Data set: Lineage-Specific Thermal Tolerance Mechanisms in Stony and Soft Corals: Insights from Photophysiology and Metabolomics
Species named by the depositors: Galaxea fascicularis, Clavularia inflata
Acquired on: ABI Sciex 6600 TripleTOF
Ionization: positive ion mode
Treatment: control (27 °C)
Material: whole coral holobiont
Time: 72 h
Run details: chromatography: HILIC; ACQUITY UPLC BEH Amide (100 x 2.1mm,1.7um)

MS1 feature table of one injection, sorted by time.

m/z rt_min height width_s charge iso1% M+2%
239.149 1.24 4.5e6 7 - - -
512.188 1.24 4.1e6 13 - - -
177.114 1.24 2.1e6 61 - - -
272.258 1.24 1.7e6 7 - - -
508.327 1.24 1.4e6 6 - - -
478.255 1.24 1.3e6 5 - - -
239.104 1.24 1.2e6 12 - - -
191.129 1.24 1.1e6 6 - - -
443.166 1.24 1.1e6 5 - - -
256.263 1.25 6.4e6 8 - - -
277.180 1.25 5.0e6 6 - - -
488.214 1.25 3.3e6 12 - - -
534.488 1.25 2.4e6 13 - - -
176.093 1.25 2.2e6 92 - - -
400.415 1.26 9.8e6 8 1 33 -
185.092 1.26 6.3e6 6 - - -
696.541 1.26 5.2e6 13 - - -
758.593 1.26 2.2e6 6 1 53 -
128.107 1.26 2.1e6 87 - - -
99.092 1.26 1.4e6 46 - - -
158.071 1.26 1.2e6 55 - - -
556.348 1.26 1.1e6 7 - - -
576.447 1.27 1.3e7 11 1 34 -
149.082 1.27 3.4e6 101 - - -
154.123 1.27 3.1e6 94 - - -
750.549 1.27 1.8e6 23 - - -
398.399 1.27 1.7e6 6 - - -
154.098 1.27 1.5e6 8 - - -
161.107 1.27 1.4e6 54 - - -
81.045 1.27 1.2e6 16 - - -
288.253 1.27 1.2e6 5 - - -
243.098 1.27 1.2e6 7 - - -
375.393 1.27 1.1e6 7 - - -
152.118 1.27 1.1e6 26 - - -
124.087 1.28 1.3e7 102 1 8 13
454.364 1.28 3.7e6 33 1 29 -
515.366 1.28 2.3e6 7 2 56 -
174.077 1.28 1.7e6 55 - - -
96.081 1.28 1.6e6 61 - - -
172.087 1.28 1.6e6 91 - - -
